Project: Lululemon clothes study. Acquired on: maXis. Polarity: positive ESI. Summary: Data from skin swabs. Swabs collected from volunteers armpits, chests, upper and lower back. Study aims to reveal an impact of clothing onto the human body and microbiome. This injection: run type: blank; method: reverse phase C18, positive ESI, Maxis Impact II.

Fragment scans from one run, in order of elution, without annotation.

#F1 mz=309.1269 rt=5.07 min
309.130 = 100, 263.161 = 7, 235.084 = 6, 213.113 = 6, 307.188 = 6, 235.136 = 5, 99.986 = 5, 125.096 = 5, 249.119 = 5, 169.112 = 5, 279.142 = 5, 214.100 = 4, 217.047 = 4, 263.875 = 4, 278.089 = 4, 175.000 = 4, 137.100 = 4, 251.170 = 4, 290.203 = 4, 293.213 = 4, 205.153 = 4, 222.758 = 4

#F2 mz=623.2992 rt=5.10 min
623.304 = 100, 621.311 = 43, 209.077 = 41, 435.198 = 35, 479.414 = 29, 106.039 = 28, 621.382 = 28, 621.350 = 28, 490.227 = 27, 539.194 = 25, 381.155 = 25, 175.114 = 24, 428.851 = 24, 245.153 = 23, 529.467 = 23, 185.130 = 22, 221.115 = 22, 353.253 = 22, 167.065 = 22, 576.402 = 22, 331.957 = 21, 386.215 = 21

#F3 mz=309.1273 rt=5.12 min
309.130 = 100, 268.065 = 12, 263.083 = 11, 291.137 = 11, 190.111 = 11, 235.083 = 11, 101.066 = 10, 250.117 = 10, 291.181 = 10, 189.113 = 9, 179.094 = 8, 217.064 = 8, 144.106 = 8, 197.026 = 8, 227.074 = 8, 228.061 = 8, 122.105 = 7, 224.952 = 7, 249.070 = 7, 125.096 = 7, 245.067 = 7, 291.208 = 7

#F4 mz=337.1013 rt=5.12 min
337.105 = 100, 335.221 = 31, 269.963 = 30, 155.055 = 28, 227.062 = 27, 251.151 = 27, 191.106 = 26, 137.093 = 26, 335.156 = 26, 147.117 = 25, 270.025 = 23, 109.029 = 21, 165.051 = 21, 199.157 = 21, 319.113 = 20, 99.045 = 18, 157.125 = 18, 230.115 = 18, 288.019 = 18, 245.063 = 17, 261.101 = 13, 267.195 = 13

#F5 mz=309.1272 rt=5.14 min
309.131 = 100, 281.089 = 19, 307.153 = 19, 263.080 = 15, 228.056 = 14, 171.102 = 14, 227.069 = 14, 299.149 = 13, 185.062 = 13, 255.878 = 13, 292.194 = 12, 237.159 = 11, 239.079 = 11, 235.203 = 10, 255.172 = 10, 247.086 = 10, 306.907 = 10, 307.225 = 10, 245.075 = 10, 191.040 = 9, 259.083 = 9, 259.186 = 9

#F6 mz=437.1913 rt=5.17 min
437.188 = 100, 435.273 = 21, 303.108 = 11, 125.097 = 10, 193.151 = 10, 320.258 = 10, 326.813 = 10, 194.124 = 9, 363.168 = 9, 375.067 = 9, 408.144 = 9, 212.912 = 8, 305.131 = 8, 348.050 = 8, 337.125 = 8, 422.216 = 8, 137.100 = 8, 435.219 = 8, 159.083 = 7, 223.133 = 7, 123.084 = 6, 403.822 = 6

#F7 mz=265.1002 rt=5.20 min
265.100 = 100, 198.096 = 44, 125.096 = 42, 245.112 = 42, 119.074 = 36, 173.004 = 32, 197.113 = 32, 191.051 = 25, 205.162 = 11

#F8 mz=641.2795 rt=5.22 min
641.289 = 100, 301.091 = 34, 245.070 = 29, 453.181 = 28, 227.127 = 23, 638.368 = 22, 471.193 = 21, 227.057 = 20, 415.164 = 18, 263.080 = 16, 454.156 = 12, 639.290 = 12, 571.353 = 12, 213.122 = 11, 243.049 = 11, 171.101 = 11, 611.275 = 11, 623.288 = 11, 397.147 = 10, 151.110 = 10, 263.148 = 10, 565.210 = 10

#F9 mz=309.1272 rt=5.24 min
309.131 = 100, 291.197 = 13, 190.122 = 11, 207.133 = 7, 289.092 = 7, 293.128 = 7, 281.163 = 7, 179.070 = 7, 271.881 = 7, 245.194 = 5, 271.953 = 5, 217.080 = 5, 291.164 = 5, 271.136 = 4, 237.110 = 4, 287.077 = 3, 281.878 = 3, 231.877 = 2

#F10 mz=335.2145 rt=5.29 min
335.217 = 100, 233.076 = 46, 259.167 = 46, 113.097 = 42, 93.030 = 41, 317.208 = 41, 249.119 = 38, 297.086 = 37, 123.108 = 32, 201.123 = 32, 203.181 = 31, 290.865 = 31, 317.080 = 31, 206.076 = 27, 217.000 = 27, 237.162 = 26, 204.082 = 25, 287.806 = 23, 314.059 = 23, 263.074 = 21, 266.954 = 21, 262.035 = 16

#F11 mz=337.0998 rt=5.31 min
337.104 = 100, 335.222 = 44, 327.170 = 17, 237.150 = 13, 270.883 = 13, 133.096 = 13, 241.023 = 12, 285.211 = 12, 249.066 = 11, 335.139 = 11, 163.107 = 9, 273.140 = 9, 310.003 = 9, 167.068 = 9, 247.084 = 9, 235.121 = 8, 293.210 = 8, 299.153 = 8, 320.829 = 8, 277.180 = 8, 335.183 = 7, 95.084 = 7

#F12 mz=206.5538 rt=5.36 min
105.034 = 100, 197.015 = 34, 160.993 = 26, 204.053 = 22, 196.997 = 18, 194.088 = 14, 106.040 = 13, 195.043 = 13, 154.975 = 12, 165.112 = 11, 179.988 = 11, 197.085 = 11, 196.049 = 11, 179.003 = 10, 195.049 = 9, 81.030 = 8, 198.011 = 8, 179.182 = 7, 181.010 = 6

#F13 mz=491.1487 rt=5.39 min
334.097 = 100, 149.059 = 19, 105.033 = 12, 475.105 = 11, 335.099 = 8, 371.080 = 6, 160.991 = 5, 389.090 = 4, 285.063 = 4, 267.053 = 4, 197.012 = 3, 476.109 = 3, 215.020 = 3, 345.062 = 2, 273.073 = 2, 150.061 = 2, 249.044 = 2

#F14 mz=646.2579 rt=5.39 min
337.104 = 100, 149.059 = 79, 315.121 = 51, 332.149 = 12, 316.126 = 9, 150.063 = 3, 315.171 = 2, 333.152 = 2, 301.157 = 2, 335.226 = 2, 227.126 = 2, 317.117 = 2

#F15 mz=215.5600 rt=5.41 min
105.034 = 100, 195.049 = 61, 179.002 = 58, 160.994 = 45, 197.008 = 38, 205.057 = 38, 194.972 = 27, 179.137 = 25, 186.050 = 25, 160.975 = 23, 196.055 = 23, 203.772 = 23, 106.036 = 22, 77.033 = 20, 190.988 = 20, 195.011 = 16, 121.027 = 15

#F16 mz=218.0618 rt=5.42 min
105.033 = 100, 215.021 = 70, 197.013 = 25, 204.057 = 18, 179.001 = 16, 106.036 = 13, 198.017 = 12, 195.050 = 10, 113.065 = 8, 164.987 = 8, 161.048 = 8, 160.993 = 8, 162.998 = 8, 201.117 = 7, 105.000 = 7, 184.970 = 7, 199.137 = 7, 183.144 = 7, 196.984 = 6, 216.023 = 6, 161.015 = 6, 199.016 = 5

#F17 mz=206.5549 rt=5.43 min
105.034 = 100, 197.011 = 31, 179.003 = 23, 195.044 = 20, 106.038 = 17, 160.989 = 16, 204.054 = 12, 205.042 = 12, 184.013 = 9, 188.976 = 9, 198.020 = 8, 202.017 = 8, 196.962 = 7, 180.010 = 6, 196.783 = 3

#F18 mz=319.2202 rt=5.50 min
319.223 = 100, 111.083 = 23, 242.931 = 23, 298.151 = 23, 245.103 = 22, 109.100 = 20, 149.068 = 19, 105.065 = 18, 197.051 = 18, 111.119 = 17, 227.047 = 17, 185.116 = 16, 251.185 = 15, 265.129 = 12, 279.082 = 12, 260.101 = 12, 267.114 = 12, 228.125 = 7

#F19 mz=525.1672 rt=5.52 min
525.174 = 100, 297.100 = 27, 381.190 = 19, 337.927 = 17, 393.216 = 17, 234.187 = 16, 305.096 = 16, 395.486 = 16, 269.181 = 15, 315.126 = 15, 400.213 = 15, 509.348 = 15, 384.209 = 14, 263.203 = 14, 345.155 = 13, 348.716 = 13, 227.124 = 13, 307.183 = 12, 373.199 = 12, 106.052 = 12, 341.211 = 12, 437.747 = 12

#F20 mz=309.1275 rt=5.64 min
309.131 = 100, 293.213 = 22, 288.144 = 14, 147.114 = 10, 175.045 = 9, 239.089 = 9, 216.007 = 8, 293.156 = 8, 243.814 = 7, 263.148 = 6, 235.170 = 6, 275.201 = 6, 307.191 = 6, 277.157 = 6, 299.057 = 6, 233.046 = 5, 225.188 = 5, 247.206 = 5, 185.092 = 4, 285.164 = 4, 273.340 = 4, 265.226 = 4

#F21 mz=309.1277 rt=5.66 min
309.131 = 100, 93.071 = 13, 265.064 = 13, 127.077 = 12, 275.200 = 10, 151.034 = 10, 219.135 = 10, 162.096 = 9, 290.179 = 9, 295.123 = 9, 193.991 = 9, 139.068 = 8, 199.061 = 8, 222.901 = 8, 293.208 = 8, 307.203 = 8, 195.105 = 7, 267.101 = 7, 307.163 = 7, 290.207 = 6, 153.990 = 5, 291.259 = 5

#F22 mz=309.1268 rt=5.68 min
309.129 = 100, 293.210 = 17, 192.137 = 10, 307.190 = 9, 288.946 = 8, 167.096 = 8, 288.208 = 7, 291.218 = 7, 133.968 = 7, 253.152 = 7, 183.108 = 6, 141.126 = 6, 235.084 = 6, 243.180 = 6, 216.106 = 6, 248.142 = 6, 259.128 = 6, 125.020 = 6, 248.105 = 5, 118.969 = 5, 164.100 = 5, 245.190 = 5

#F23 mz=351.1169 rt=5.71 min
351.120 = 100, 349.200 = 38, 349.236 = 19, 317.179 = 18, 348.913 = 17, 217.035 = 17, 244.106 = 15, 340.872 = 15, 281.062 = 14, 339.180 = 14, 143.030 = 13, 249.050 = 13, 114.062 = 13, 334.177 = 13, 93.071 = 12, 340.093 = 12, 346.243 = 11, 335.175 = 11, 336.270 = 11, 343.178 = 11, 270.051 = 9, 105.031 = 9

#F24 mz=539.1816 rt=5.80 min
539.188 = 100, 308.924 = 25, 537.297 = 24, 291.123 = 24, 249.123 = 23, 197.105 = 19, 294.224 = 18, 407.139 = 17, 446.166 = 16, 200.982 = 16, 518.304 = 16, 201.137 = 15, 279.186 = 15, 498.511 = 15, 331.217 = 14, 440.651 = 14, 486.218 = 14, 520.891 = 14, 521.278 = 14, 265.152 = 14, 347.111 = 14, 206.113 = 13

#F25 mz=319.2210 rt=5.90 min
319.224 = 100, 298.172 = 21, 113.060 = 20, 245.081 = 19, 290.882 = 16, 280.955 = 15, 301.217 = 14, 187.143 = 11, 237.030 = 10

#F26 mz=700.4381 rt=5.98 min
700.443 = 100, 697.401 = 52, 698.451 = 48, 692.320 = 40, 279.086 = 39, 682.426 = 38, 103.038 = 36, 537.349 = 36, 311.041 = 35, 319.158 = 35, 505.306 = 35, 198.134 = 34, 267.130 = 34, 300.149 = 34, 343.170 = 34, 490.522 = 34, 558.592 = 34, 377.207 = 33, 434.913 = 33, 479.317 = 33, 208.133 = 32, 286.173 = 32

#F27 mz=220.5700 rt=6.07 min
105.034 = 100, 215.025 = 33, 197.011 = 25, 218.069 = 17, 209.066 = 16, 160.989 = 14, 106.037 = 13, 216.018 = 12, 104.914 = 11, 179.002 = 11, 180.002 = 11, 192.120 = 11, 199.021 = 10, 151.024 = 10, 163.079 = 9, 104.998 = 8, 113.054 = 4

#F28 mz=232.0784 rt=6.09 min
105.033 = 100, 215.020 = 84, 197.010 = 62, 209.066 = 49, 160.990 = 35, 179.000 = 20, 218.072 = 20, 200.062 = 18, 201.123 = 17, 106.036 = 17, 219.036 = 15, 135.100 = 15, 135.974 = 15, 82.945 = 14, 163.067 = 14, 210.068 = 14, 212.976 = 14, 221.064 = 14, 164.077 = 12, 151.071 = 12, 175.003 = 12, 214.966 = 12

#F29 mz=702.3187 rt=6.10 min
365.135 = 100, 163.075 = 32, 343.156 = 21, 366.137 = 4, 344.158 = 4, 360.180 = 4, 119.078 = 3, 164.080 = 3, 291.208 = 3, 529.268 = 3, 167.098 = 3, 361.118 = 3, 352.137 = 3, 491.307 = 3, 698.722 = 3, 189.123 = 2, 211.152 = 2, 492.942 = 2, 105.030 = 2, 205.119 = 2, 402.323 = 2, 578.200 = 2

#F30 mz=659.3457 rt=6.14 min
365.138 = 100, 366.138 = 50, 368.199 = 22, 648.817 = 19, 641.381 = 18, 313.145 = 17, 413.233 = 17, 548.271 = 17, 374.254 = 16, 590.137 = 16, 394.330 = 15, 421.242 = 15, 515.944 = 15, 105.075 = 14, 365.015 = 14, 495.005 = 14, 657.367 = 14, 131.084 = 14, 271.240 = 14, 656.820 = 14, 187.121 = 13, 387.248 = 13

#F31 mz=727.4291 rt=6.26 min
727.429 = 100, 725.448 = 60, 724.956 = 40, 725.411 = 34, 725.464 = 34, 133.082 = 33, 147.078 = 31, 218.119 = 31, 497.213 = 30, 684.310 = 30, 313.268 = 27, 167.037 = 27, 188.122 = 27, 199.100 = 26, 413.285 = 25, 507.326 = 25, 716.446 = 24, 525.847 = 23, 724.417 = 23, 297.141 = 23, 387.220 = 22, 467.329 = 22

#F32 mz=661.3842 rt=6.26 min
223.133 = 100, 122.065 = 55, 658.370 = 55, 659.420 = 54, 121.066 = 53, 189.090 = 53, 283.156 = 53, 247.207 = 51, 365.142 = 51, 245.227 = 50, 430.753 = 50, 179.073 = 49, 359.689 = 49, 353.188 = 47, 337.106 = 46, 137.135 = 45, 276.159 = 45, 176.119 = 43, 216.147 = 43, 227.206 = 43, 258.315 = 43, 279.189 = 43

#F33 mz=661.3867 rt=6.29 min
661.394 = 100, 243.126 = 58, 659.426 = 43, 347.219 = 37, 287.158 = 34, 658.435 = 33, 311.165 = 32, 413.335 = 31, 177.162 = 29, 375.187 = 29, 435.217 = 29, 513.299 = 29, 458.226 = 28, 658.910 = 28, 365.141 = 28, 501.910 = 28, 244.147 = 27, 317.165 = 27, 455.315 = 27, 562.015 = 27, 606.495 = 27, 613.232 = 27

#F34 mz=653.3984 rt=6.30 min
653.405 = 100, 651.382 = 20, 650.423 = 20, 337.104 = 19, 368.724 = 15, 207.112 = 15, 465.311 = 13, 639.845 = 13, 503.290 = 12, 279.143 = 11, 458.841 = 11, 609.350 = 11, 617.378 = 11, 337.290 = 10, 465.279 = 10, 241.157 = 10, 244.144 = 10, 445.296 = 10, 153.090 = 9, 177.106 = 9, 195.114 = 9, 289.177 = 9

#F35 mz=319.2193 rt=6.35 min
317.212 = 100, 246.077 = 86, 301.158 = 86, 193.105 = 79, 229.077 = 79, 263.077 = 79, 300.222 = 76, 143.078 = 74, 249.142 = 64, 316.850 = 64, 161.010 = 62, 301.116 = 62, 222.884 = 57, 207.232 = 50, 299.060 = 48, 282.132 = 31, 316.304 = 26, 168.978 = 21

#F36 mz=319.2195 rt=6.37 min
319.224 = 100, 157.105 = 26, 264.876 = 25, 261.104 = 18, 271.185 = 15, 257.046 = 15, 313.682 = 15, 234.014 = 12, 235.903 = 11, 269.025 = 11

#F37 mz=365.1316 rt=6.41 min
365.137 = 100, 175.135 = 24, 315.887 = 23, 309.134 = 22, 252.131 = 21, 263.161 = 20, 109.096 = 19, 288.892 = 17, 363.291 = 17, 233.134 = 16, 270.919 = 16, 287.118 = 16, 311.253 = 16, 363.244 = 16, 342.707 = 15, 357.194 = 15, 155.085 = 14, 314.709 = 14, 329.173 = 14, 133.098 = 13, 276.100 = 13, 346.277 = 13

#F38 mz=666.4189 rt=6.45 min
184.073 = 100, 663.466 = 15, 219.121 = 9, 524.347 = 8, 370.875 = 8, 452.210 = 8, 664.470 = 8, 397.072 = 7, 540.790 = 7, 148.092 = 7, 167.088 = 7, 493.013 = 7, 478.860 = 7, 641.326 = 7, 139.106 = 6, 185.074 = 6, 373.184 = 6, 540.276 = 6, 277.090 = 6, 561.019 = 6, 175.111 = 6, 449.246 = 6

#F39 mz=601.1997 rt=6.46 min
601.207 = 100, 381.092 = 28, 479.176 = 21, 507.259 = 20, 233.076 = 18, 426.836 = 18, 599.696 = 18, 565.376 = 17, 306.970 = 16, 109.065 = 16, 441.311 = 16, 419.866 = 15, 579.445 = 15, 381.162 = 14, 243.077 = 14, 304.161 = 14, 261.094 = 13, 289.149 = 13, 313.177 = 13, 382.094 = 13, 586.061 = 13, 417.824 = 12

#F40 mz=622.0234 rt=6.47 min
619.453 = 100, 620.451 = 43, 622.025 = 37, 308.829 = 32, 619.327 = 32, 232.092 = 24, 514.967 = 24, 311.270 = 23, 509.352 = 23, 257.081 = 20, 407.074 = 20, 554.350 = 19, 458.878 = 18, 199.092 = 17, 239.942 = 17, 289.945 = 17, 605.381 = 17, 417.222 = 17, 233.925 = 16, 451.244 = 16, 369.136 = 15, 405.156 = 15

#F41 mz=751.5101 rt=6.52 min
751.520 = 100, 227.143 = 20, 440.220 = 20, 661.468 = 18, 720.611 = 18, 749.483 = 18, 638.419 = 17, 295.174 = 17, 317.215 = 17, 408.204 = 17, 215.045 = 16, 464.497 = 16, 506.220 = 16, 653.416 = 16, 718.602 = 16, 170.041 = 16, 343.019 = 16, 497.125 = 16, 728.953 = 16, 747.561 = 15, 439.156 = 14, 502.244 = 14

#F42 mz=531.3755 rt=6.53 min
501.427 = 100, 529.359 = 85, 165.124 = 71, 481.349 = 71, 505.861 = 71, 528.357 = 67, 125.102 = 65, 153.092 = 65, 502.261 = 65, 237.152 = 62, 238.230 = 58, 435.179 = 56, 495.292 = 56, 511.587 = 54, 528.389 = 54, 214.126 = 52, 468.242 = 52, 144.838 = 50, 491.320 = 50, 308.063 = 48, 311.006 = 48, 464.303 = 48

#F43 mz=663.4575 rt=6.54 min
663.466 = 100, 514.718 = 16, 569.398 = 16, 349.269 = 14, 167.103 = 14, 437.279 = 14, 227.062 = 13, 425.327 = 13, 531.328 = 13, 587.054 = 12, 659.517 = 12, 314.065 = 12, 321.239 = 12, 358.851 = 12, 565.314 = 12, 627.426 = 12, 245.184 = 11, 363.210 = 11, 372.187 = 11, 444.253 = 11, 646.358 = 11, 232.140 = 10

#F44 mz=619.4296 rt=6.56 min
619.436 = 100, 240.133 = 20, 109.102 = 19, 535.154 = 18, 265.255 = 17, 286.952 = 17, 590.973 = 17, 617.608 = 17, 391.192 = 15, 95.048 = 15, 617.440 = 15, 465.290 = 14, 546.742 = 14, 117.091 = 14, 209.154 = 14, 545.765 = 14, 328.287 = 13, 321.242 = 13, 381.158 = 12, 395.961 = 12, 411.013 = 12, 403.198 = 11

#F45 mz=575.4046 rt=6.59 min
575.411 = 100, 457.808 = 15, 556.288 = 13, 89.057 = 12, 333.158 = 11, 153.163 = 11, 233.070 = 11, 239.018 = 11, 349.203 = 10, 317.194 = 9, 330.181 = 9, 392.689 = 9, 573.380 = 9, 573.732 = 9, 559.355 = 9, 564.794 = 9, 195.099 = 8, 342.875 = 8, 439.782 = 8, 467.239 = 8, 307.148 = 8, 385.264 = 8

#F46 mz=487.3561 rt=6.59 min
487.358 = 100, 147.081 = 13, 323.245 = 13, 424.818 = 12, 250.117 = 12, 255.181 = 12, 313.290 = 12, 135.118 = 11, 413.958 = 11, 89.061 = 10, 283.082 = 10, 440.317 = 10, 157.967 = 10, 319.037 = 10, 372.284 = 10, 170.103 = 9, 273.189 = 9, 323.148 = 9, 485.287 = 9, 333.198 = 9, 149.121 = 8, 331.188 = 8

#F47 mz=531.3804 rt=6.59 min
531.386 = 100, 193.127 = 11, 516.505 = 11, 311.154 = 9, 489.301 = 9, 133.100 = 9, 161.119 = 9, 506.188 = 9, 467.200 = 9, 233.076 = 8, 178.123 = 8, 261.091 = 8, 301.935 = 8, 505.794 = 8, 283.082 = 7, 428.215 = 7, 497.365 = 7, 513.157 = 7, 373.253 = 7, 408.768 = 7, 473.311 = 7, 175.145 = 7

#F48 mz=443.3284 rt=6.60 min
443.331 = 100, 348.199 = 17, 279.146 = 16, 117.087 = 14, 299.149 = 14, 394.247 = 13, 278.916 = 13, 188.921 = 12, 265.145 = 11, 240.918 = 11, 243.211 = 11, 303.186 = 11, 437.180 = 11, 324.836 = 10, 406.846 = 10, 316.233 = 10, 347.850 = 10, 415.857 = 10, 208.211 = 9, 279.033 = 9, 419.165 = 9, 202.152 = 8

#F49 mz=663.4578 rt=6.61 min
663.464 = 100, 570.245 = 6, 301.206 = 6, 542.343 = 6, 481.898 = 6, 518.304 = 6, 464.892 = 5, 661.414 = 5, 195.027 = 5, 363.332 = 5, 252.868 = 5, 579.370 = 5, 327.152 = 5, 404.928 = 5, 184.072 = 5, 384.705 = 5, 459.339 = 5, 606.911 = 5, 661.504 = 5, 227.137 = 4, 433.246 = 4, 237.186 = 4

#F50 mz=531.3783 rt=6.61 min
531.386 = 100, 107.090 = 11, 435.761 = 11, 465.768 = 10, 289.027 = 9, 331.119 = 9, 510.099 = 9, 508.256 = 9, 280.855 = 9, 365.244 = 9, 431.271 = 8, 463.287 = 8, 528.445 = 7, 209.005 = 7, 359.168 = 7, 381.804 = 7, 529.270 = 7, 529.375 = 7, 511.336 = 6, 278.112 = 6, 395.922 = 6, 425.036 = 6

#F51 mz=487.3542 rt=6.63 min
487.361 = 100, 456.013 = 16, 275.181 = 16, 461.290 = 16, 197.136 = 15, 211.089 = 14, 133.087 = 13, 450.336 = 13, 469.300 = 13, 481.265 = 13, 403.735 = 12, 470.954 = 11, 444.830 = 11, 464.262 = 11, 311.299 = 10, 369.198 = 10, 448.289 = 10, 453.202 = 10, 457.034 = 10, 485.328 = 10, 345.162 = 10, 399.274 = 10

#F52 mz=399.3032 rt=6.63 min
399.308 = 100, 232.159 = 13, 235.103 = 12, 280.225 = 11, 275.234 = 10, 375.188 = 10, 377.997 = 10, 365.260 = 10, 125.094 = 9, 370.868 = 9, 397.326 = 9, 379.303 = 8, 283.183 = 8, 383.328 = 8, 221.139 = 8, 296.298 = 7, 191.005 = 7, 363.302 = 6, 339.180 = 6, 391.836 = 5, 85.090 = 4, 289.854 = 4

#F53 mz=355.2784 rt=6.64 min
355.282 = 100, 237.131 = 23, 315.126 = 23, 169.121 = 20, 348.188 = 19, 353.227 = 16, 240.915 = 15, 353.287 = 15, 210.008 = 14, 302.812 = 14, 218.935 = 12, 293.255 = 11, 353.157 = 9, 168.900 = 5

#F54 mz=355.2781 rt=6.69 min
355.283 = 100, 336.376 = 26, 218.143 = 22, 102.971 = 19, 293.257 = 19, 279.275 = 17, 324.112 = 17, 255.153 = 15, 340.262 = 15, 175.992 = 14, 313.283 = 14, 353.162 = 14, 310.027 = 12, 330.051 = 12, 235.047 = 11, 263.164 = 10, 334.388 = 8

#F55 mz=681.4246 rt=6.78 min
679.413 = 100, 111.123 = 97, 257.147 = 97, 331.187 = 94, 490.336 = 94, 151.122 = 88, 295.156 = 88, 352.821 = 88, 184.072 = 84, 217.069 = 84, 526.765 = 84, 621.777 = 84, 451.151 = 81, 595.679 = 81, 279.228 = 78, 466.305 = 78, 167.106 = 75, 365.133 = 75, 491.305 = 72, 355.272 = 69, 443.133 = 69, 656.013 = 69

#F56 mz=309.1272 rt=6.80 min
309.129 = 100, 271.913 = 15, 98.093 = 14, 217.082 = 14, 197.029 = 12, 168.996 = 10, 173.129 = 9, 231.843 = 9, 230.886 = 8, 265.252 = 7, 258.859 = 5

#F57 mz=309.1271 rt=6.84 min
309.129 = 100, 164.907 = 20, 268.260 = 20, 258.852 = 19, 137.102 = 17, 101.060 = 15, 177.108 = 13, 254.860 = 13, 173.016 = 11, 288.069 = 11, 262.844 = 11, 274.959 = 11, 307.266 = 11

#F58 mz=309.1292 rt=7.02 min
309.131 = 100, 139.080 = 16, 205.082 = 16, 93.069 = 14, 307.213 = 14, 237.098 = 12, 237.144 = 12, 227.092 = 11, 202.872 = 10, 209.175 = 9, 233.037 = 9, 167.142 = 9, 245.172 = 9, 254.867 = 9, 307.239 = 9, 284.025 = 8, 179.142 = 8, 275.247 = 5

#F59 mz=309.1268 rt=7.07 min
309.129 = 100, 167.849 = 20, 95.068 = 16, 121.064 = 15, 262.186 = 14, 251.182 = 14, 157.000 = 12, 291.198 = 11, 291.892 = 10, 307.155 = 10, 307.256 = 10, 296.006 = 3

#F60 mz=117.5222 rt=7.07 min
100.028 = 100
